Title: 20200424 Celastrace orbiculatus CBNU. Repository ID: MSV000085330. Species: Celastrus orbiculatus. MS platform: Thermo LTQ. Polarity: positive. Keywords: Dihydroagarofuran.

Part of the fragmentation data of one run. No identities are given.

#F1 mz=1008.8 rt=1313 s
429.3(5.98), 431.2(5.14), 449.3(49.32), 513.4(7.02), 515.4(9.56), 615.4(5.80), 621.6(38.72), 639.5(83.50), 657.6(100.00), 671.5(6.11), 727.7(53.47), 923.7(60.74), 941.7(86.38), 959.8(9.65)

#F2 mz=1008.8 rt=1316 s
331.2(6.20), 443.3(10.42), 449.4(43.29), 515.3(8.34), 595.6(10.38), 613.4(6.35), 621.5(40.31), 639.5(86.72), 657.6(100.00), 671.5(8.14), 727.7(53.52), 923.7(72.90), 941.6(74.41), 959.9(9.77)

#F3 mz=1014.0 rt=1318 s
729.5(3.17), 730.6(2.94), 963.9(5.69), 965.0(2.12), 970.0(14.95), 971.0(8.77), 995.9(100.00), 996.9(42.80)

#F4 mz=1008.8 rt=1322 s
331.3(5.19), 413.4(5.00), 429.5(7.15), 449.4(45.17), 513.4(6.50), 515.4(6.17), 531.3(4.37), 621.5(40.26), 639.5(76.32), 657.6(86.23), 671.7(6.10), 727.6(47.63), 923.8(55.18), 941.7(100.00)

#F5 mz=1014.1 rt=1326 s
729.6(7.12), 963.8(6.49), 964.9(2.73), 969.9(16.82), 971.0(10.67), 981.9(2.77), 995.9(100.00), 997.0(48.39)

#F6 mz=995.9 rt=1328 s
585.6(10.16), 629.5(22.34), 667.6(16.76), 668.7(6.57), 693.6(5.33), 711.6(100.00), 712.7(26.59), 729.6(17.92), 730.8(3.86), 749.9(9.19), 946.0(6.01), 951.8(48.71), 953.0(17.63), 964.0(11.92)

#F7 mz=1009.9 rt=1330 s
449.3(20.90), 450.4(23.05), 516.3(8.80), 621.4(10.11), 622.6(20.56), 639.7(26.34), 640.7(40.80), 657.6(23.57), 658.7(38.06), 727.8(14.56), 728.6(24.33), 924.2(8.15), 924.8(44.07), 942.7(100.00)

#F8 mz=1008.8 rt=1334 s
389.1(12.45), 405.4(7.48), 431.4(9.68), 443.2(11.18), 449.4(56.15), 531.4(11.99), 621.6(37.57), 639.6(92.38), 657.7(100.00), 671.4(9.58), 727.6(40.43), 923.7(69.14), 941.7(81.35), 959.8(11.66)

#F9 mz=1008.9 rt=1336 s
429.5(7.59), 449.5(40.75), 497.5(7.82), 515.6(11.04), 577.6(8.38), 621.6(46.58), 639.5(100.00), 657.6(93.70), 671.7(6.51), 727.7(56.74), 745.6(7.07), 923.7(71.24), 941.7(91.11), 959.8(7.60)

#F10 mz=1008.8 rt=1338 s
331.1(8.06), 429.5(9.29), 443.2(9.31), 449.4(57.28), 497.4(7.96), 515.3(10.78), 531.4(6.92), 603.7(8.70), 621.6(40.65), 639.5(99.80), 657.5(100.00), 727.7(44.02), 923.8(76.32), 941.8(98.88)

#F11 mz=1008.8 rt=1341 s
425.5(9.21), 449.4(39.65), 515.4(12.26), 531.5(8.78), 577.6(8.51), 615.6(16.09), 621.7(45.70), 639.6(83.74), 657.6(100.00), 671.7(7.29), 727.7(51.76), 923.8(94.68), 941.8(78.86), 959.9(7.39)

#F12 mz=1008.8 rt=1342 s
425.5(6.63), 429.5(5.44), 443.3(6.20), 449.5(52.15), 497.5(5.24), 621.6(53.42), 639.5(100.00), 657.6(78.42), 689.6(6.74), 727.7(45.95), 905.8(8.56), 923.7(51.81), 941.8(94.14), 960.0(5.36)

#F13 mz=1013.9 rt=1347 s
729.6(4.24), 767.8(2.03), 963.9(3.72), 964.9(2.40), 969.9(14.20), 970.9(9.01), 981.9(2.83), 995.9(100.00), 996.9(40.04)

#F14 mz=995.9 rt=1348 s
585.6(14.34), 629.6(15.86), 630.5(6.79), 667.7(20.04), 679.6(5.80), 711.6(100.00), 712.7(15.15), 729.7(13.16), 749.8(4.23), 946.0(5.84), 951.9(42.90), 952.9(13.02), 963.9(12.66), 964.9(4.26)

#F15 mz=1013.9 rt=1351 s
729.7(5.26), 963.8(5.28), 965.0(2.71), 969.9(15.48), 971.0(5.23), 982.0(3.32), 995.9(100.00), 997.0(35.99)

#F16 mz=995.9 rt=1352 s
585.6(9.19), 629.5(22.18), 630.5(5.39), 667.5(15.80), 679.7(7.84), 711.6(100.00), 712.7(20.43), 729.6(19.35), 730.6(7.77), 946.0(5.61), 951.9(66.36), 952.9(16.02), 963.9(10.60), 965.0(4.68)

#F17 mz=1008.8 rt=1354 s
429.3(6.40), 431.4(7.04), 443.4(5.52), 449.4(54.25), 515.5(5.95), 595.6(6.31), 603.5(5.37), 621.5(32.62), 639.6(92.38), 657.6(100.00), 671.6(6.92), 727.6(50.54), 923.7(88.82), 941.7(84.23)

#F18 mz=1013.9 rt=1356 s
729.6(4.86), 963.9(5.35), 965.0(2.61), 969.9(16.08), 971.0(6.70), 981.9(4.19), 995.9(100.00), 997.0(47.36)

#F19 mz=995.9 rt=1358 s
585.7(11.75), 603.4(4.84), 629.6(23.75), 667.7(14.67), 668.7(5.37), 679.6(5.58), 711.6(100.00), 712.6(18.29), 729.6(12.38), 945.9(5.33), 951.9(58.25), 952.9(17.04), 963.9(15.86), 964.8(4.59)

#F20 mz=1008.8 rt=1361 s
443.5(9.22), 449.4(42.07), 515.4(8.11), 531.5(10.39), 577.6(8.12), 595.5(5.86), 621.5(43.63), 639.5(97.36), 657.6(100.00), 727.8(45.09), 905.8(4.68), 923.8(71.63), 941.8(98.34), 959.8(13.39)

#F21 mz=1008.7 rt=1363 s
413.4(5.99), 443.5(7.87), 449.4(24.45), 515.5(9.28), 531.5(5.44), 603.5(5.97), 621.7(35.82), 639.6(85.64), 657.6(100.00), 671.6(5.75), 727.7(41.06), 923.7(48.83), 941.8(70.36), 959.8(7.42)

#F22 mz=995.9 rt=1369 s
585.6(15.81), 586.6(3.69), 603.5(5.68), 629.5(26.71), 630.5(4.65), 667.8(21.66), 711.6(100.00), 712.7(27.27), 729.7(21.04), 945.9(7.91), 951.9(62.55), 953.0(15.71), 963.9(19.89), 965.0(6.48)

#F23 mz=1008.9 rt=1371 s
425.5(7.20), 443.5(10.08), 449.4(63.87), 603.6(6.24), 615.4(7.40), 621.6(41.26), 639.6(100.00), 653.6(6.43), 657.5(92.38), 671.5(6.12), 727.7(54.20), 923.8(64.84), 941.8(97.22), 959.8(7.66)

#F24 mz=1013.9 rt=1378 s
729.7(3.45), 963.9(4.65), 965.0(2.85), 970.0(18.02), 970.9(7.86), 981.9(2.63), 995.9(100.00), 997.0(40.58)

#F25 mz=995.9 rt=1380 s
585.7(8.25), 603.7(8.70), 629.5(25.37), 630.6(5.97), 667.6(22.17), 668.7(4.32), 711.6(100.00), 712.7(21.64), 729.6(16.22), 945.9(7.57), 951.9(51.81), 952.9(25.51), 963.7(17.08), 965.0(4.65)

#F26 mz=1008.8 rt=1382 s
443.3(8.09), 449.4(45.65), 469.5(8.64), 495.4(6.32), 515.5(6.32), 577.7(7.65), 621.5(25.93), 639.6(87.55), 657.5(61.67), 671.4(6.13), 727.7(18.08), 923.7(48.36), 941.7(100.00), 959.7(10.80)

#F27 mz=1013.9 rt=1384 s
729.7(4.33), 963.9(5.47), 969.9(16.48), 970.9(6.05), 981.8(2.55), 995.9(100.00), 997.0(33.98)

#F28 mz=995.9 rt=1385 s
585.7(9.67), 603.6(5.59), 629.6(21.24), 630.7(7.12), 667.6(17.79), 679.5(5.74), 711.6(100.00), 712.7(27.05), 729.6(23.08), 945.9(9.80), 951.9(62.89), 952.8(23.71), 963.9(19.15), 964.9(6.45)

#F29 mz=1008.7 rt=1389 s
429.3(9.52), 431.4(6.82), 443.4(12.70), 449.3(48.68), 515.6(10.12), 621.7(34.72), 639.5(100.00), 657.5(68.21), 671.7(8.42), 727.6(43.58), 923.8(48.17), 941.7(85.01), 959.7(5.76), 985.7(4.83)

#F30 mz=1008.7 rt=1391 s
429.4(7.84), 443.5(7.28), 449.4(43.21), 497.4(10.33), 515.2(7.09), 621.6(40.62), 639.6(92.14), 657.6(100.00), 727.7(58.59), 905.8(8.27), 923.3(7.05), 923.9(59.08), 941.6(72.46), 960.0(10.38)

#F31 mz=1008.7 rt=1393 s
429.4(6.41), 449.4(37.38), 515.4(9.44), 531.5(12.83), 603.7(7.43), 621.6(25.39), 639.6(50.63), 657.6(100.00), 671.5(6.48), 727.6(37.77), 745.7(6.49), 923.8(65.19), 941.7(75.54), 959.8(5.98)

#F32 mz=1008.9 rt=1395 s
331.1(4.72), 425.6(4.96), 431.5(8.04), 449.4(31.98), 513.4(8.17), 515.3(7.76), 531.2(11.24), 621.6(40.38), 639.6(72.85), 657.6(100.00), 727.5(39.43), 923.7(69.48), 941.7(76.66), 959.7(11.45)

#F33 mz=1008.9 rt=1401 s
389.4(6.13), 443.3(9.39), 449.4(36.43), 515.4(5.34), 595.5(7.26), 615.5(7.84), 621.6(31.88), 639.6(87.01), 657.6(100.00), 727.6(43.97), 923.7(63.33), 941.1(7.20), 941.8(85.40), 959.9(9.47)

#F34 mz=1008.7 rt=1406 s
429.5(8.95), 449.4(47.29), 513.4(8.78), 515.5(8.61), 595.6(7.62), 603.7(6.24), 621.6(36.25), 639.6(73.58), 657.6(96.73), 727.6(41.43), 905.8(6.13), 923.8(56.93), 941.7(100.00), 959.8(12.78)

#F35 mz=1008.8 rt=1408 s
331.2(7.46), 389.3(6.40), 443.4(14.53), 449.4(68.07), 531.5(7.36), 577.6(6.82), 603.7(9.30), 621.5(60.84), 639.5(79.79), 657.6(99.17), 727.6(59.28), 923.8(93.46), 941.6(100.00), 959.7(12.74)

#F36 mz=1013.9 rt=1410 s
729.6(4.98), 767.8(2.89), 964.1(6.01), 965.0(2.06), 970.0(15.98), 971.0(9.41), 981.9(2.33), 995.9(100.00), 997.0(42.94)

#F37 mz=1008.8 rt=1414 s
425.5(6.33), 429.4(5.15), 443.5(7.07), 449.4(47.61), 515.4(5.32), 531.4(5.86), 621.6(47.88), 639.5(80.52), 657.6(100.00), 671.3(4.05), 727.6(40.01), 923.8(66.65), 941.8(75.29), 959.7(8.92)

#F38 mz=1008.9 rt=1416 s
425.4(7.00), 429.5(9.89), 431.4(8.62), 443.3(9.97), 449.4(53.56), 513.4(6.95), 531.4(7.60), 621.6(61.38), 639.5(100.00), 657.5(93.41), 727.6(44.31), 923.8(71.19), 941.8(93.07), 959.5(12.19)

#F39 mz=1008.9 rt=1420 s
429.4(7.48), 431.4(5.62), 443.4(7.58), 449.4(48.56), 515.4(6.51), 531.3(6.05), 595.6(5.73), 621.6(52.15), 639.5(80.22), 657.5(100.00), 727.7(45.09), 923.7(69.09), 941.7(83.79), 959.8(8.08)

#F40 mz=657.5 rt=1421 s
263.5(5.57), 301.2(6.06), 329.3(8.13), 361.5(4.83), 429.6(10.39), 443.2(11.22), 449.5(13.67), 453.3(5.82), 513.2(16.69), 547.6(7.66), 577.7(11.46), 613.6(6.32), 621.5(27.51), 639.6(100.00)

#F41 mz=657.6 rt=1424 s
241.1(8.01), 331.2(5.76), 389.4(6.93), 415.5(3.98), 425.5(6.20), 443.3(10.76), 449.5(6.42), 513.6(6.99), 531.3(7.41), 595.4(6.05), 603.6(10.86), 613.6(3.91), 621.6(22.56), 639.6(100.00)

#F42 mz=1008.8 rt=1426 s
429.3(5.92), 443.5(6.86), 449.3(39.62), 513.5(6.03), 515.4(5.73), 531.5(5.74), 621.6(40.36), 639.5(82.28), 657.5(100.00), 671.7(6.61), 727.7(37.74), 923.9(54.59), 941.7(81.98), 959.8(10.95)

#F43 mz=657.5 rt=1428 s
281.1(4.03), 331.2(4.29), 425.4(5.28), 429.5(7.53), 431.5(3.76), 443.3(5.15), 449.4(10.19), 469.5(4.95), 487.5(5.16), 513.5(7.36), 595.6(8.84), 613.6(7.97), 621.5(16.88), 639.6(100.00)

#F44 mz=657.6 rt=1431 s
243.0(4.26), 371.2(4.52), 389.3(4.73), 425.5(3.49), 429.4(3.24), 443.5(6.35), 449.4(7.15), 469.4(4.97), 531.2(4.39), 595.5(10.14), 603.5(5.50), 613.8(5.03), 621.6(12.48), 639.6(100.00)

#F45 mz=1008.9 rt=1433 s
429.5(9.14), 431.5(6.78), 443.5(8.39), 449.3(49.02), 515.5(10.58), 595.6(6.33), 603.6(6.38), 621.6(50.73), 639.5(85.50), 657.5(100.00), 727.6(47.63), 923.7(75.29), 941.7(90.48), 959.7(13.32)

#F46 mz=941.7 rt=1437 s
291.2(3.49), 319.2(4.18), 387.3(3.94), 425.6(3.98), 443.4(4.43), 497.5(5.16), 515.6(6.20), 559.6(2.53), 621.5(14.09), 639.5(31.32), 657.6(9.91), 727.7(50.98), 923.8(100.00)

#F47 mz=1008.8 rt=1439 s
425.5(6.48), 429.4(6.75), 431.4(8.25), 443.4(12.38), 449.3(50.59), 515.4(7.63), 621.5(43.51), 639.6(85.94), 657.5(100.00), 727.6(45.29), 923.8(68.12), 941.2(8.89), 941.8(86.28), 959.8(12.05)

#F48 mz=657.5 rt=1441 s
301.2(4.72), 331.4(5.47), 393.3(4.77), 403.3(4.07), 429.3(9.07), 449.3(4.46), 469.7(10.41), 497.5(9.12), 515.7(6.19), 585.3(3.93), 595.6(4.58), 613.6(7.27), 621.7(22.90), 639.5(100.00)

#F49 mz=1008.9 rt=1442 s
429.4(6.18), 443.4(7.57), 449.4(42.94), 515.4(8.05), 531.5(6.10), 595.5(5.60), 603.7(6.41), 621.5(41.26), 639.5(83.79), 657.6(100.00), 727.6(42.68), 923.7(71.14), 941.7(88.28), 959.9(8.29)

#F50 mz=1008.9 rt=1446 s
331.3(7.25), 429.4(7.39), 431.4(5.60), 443.4(7.18), 449.4(47.22), 497.4(5.97), 515.5(7.64), 621.6(43.65), 639.5(81.98), 657.6(100.00), 727.6(50.49), 923.8(64.45), 941.7(89.60), 959.7(11.54)

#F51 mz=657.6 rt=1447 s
263.3(6.29), 294.9(6.08), 331.3(6.40), 415.5(6.90), 425.6(10.63), 443.4(10.13), 449.5(10.98), 469.4(9.50), 497.5(5.98), 513.6(10.44), 595.7(7.93), 613.6(8.54), 621.5(16.33), 639.6(100.00)

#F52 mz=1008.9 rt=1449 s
429.4(6.58), 443.4(7.48), 449.3(47.27), 497.4(5.51), 513.5(5.98), 515.5(6.79), 531.5(6.22), 621.6(42.38), 639.6(93.26), 657.6(100.00), 727.7(47.80), 923.7(63.77), 941.7(94.04), 959.6(10.72)

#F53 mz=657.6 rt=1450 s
209.0(3.75), 335.5(3.58), 425.6(10.73), 429.5(8.03), 443.6(3.95), 449.4(11.40), 469.5(3.75), 513.5(3.96), 515.4(4.04), 531.5(8.37), 547.6(5.16), 595.5(5.68), 621.6(12.73), 639.6(100.00)

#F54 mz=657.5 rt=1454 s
305.3(5.99), 319.3(7.01), 341.3(3.74), 389.4(5.42), 425.6(13.32), 429.4(8.69), 437.6(7.12), 443.4(11.84), 449.3(8.96), 469.6(4.67), 513.5(8.01), 595.5(10.79), 621.5(16.76), 639.6(100.00)

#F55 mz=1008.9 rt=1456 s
429.5(6.37), 443.3(5.44), 449.3(39.38), 515.4(8.70), 531.3(7.34), 603.5(7.20), 621.6(37.94), 639.5(80.32), 657.6(100.00), 671.6(4.52), 727.7(50.54), 923.8(67.43), 941.8(79.49), 959.7(9.91)

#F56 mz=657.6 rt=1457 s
425.4(4.70), 429.5(6.92), 431.5(4.46), 441.4(3.19), 443.4(6.93), 449.6(9.16), 513.5(4.98), 531.4(10.06), 547.5(5.16), 595.6(3.48), 603.4(4.21), 613.6(6.71), 621.6(20.23), 639.5(100.00)
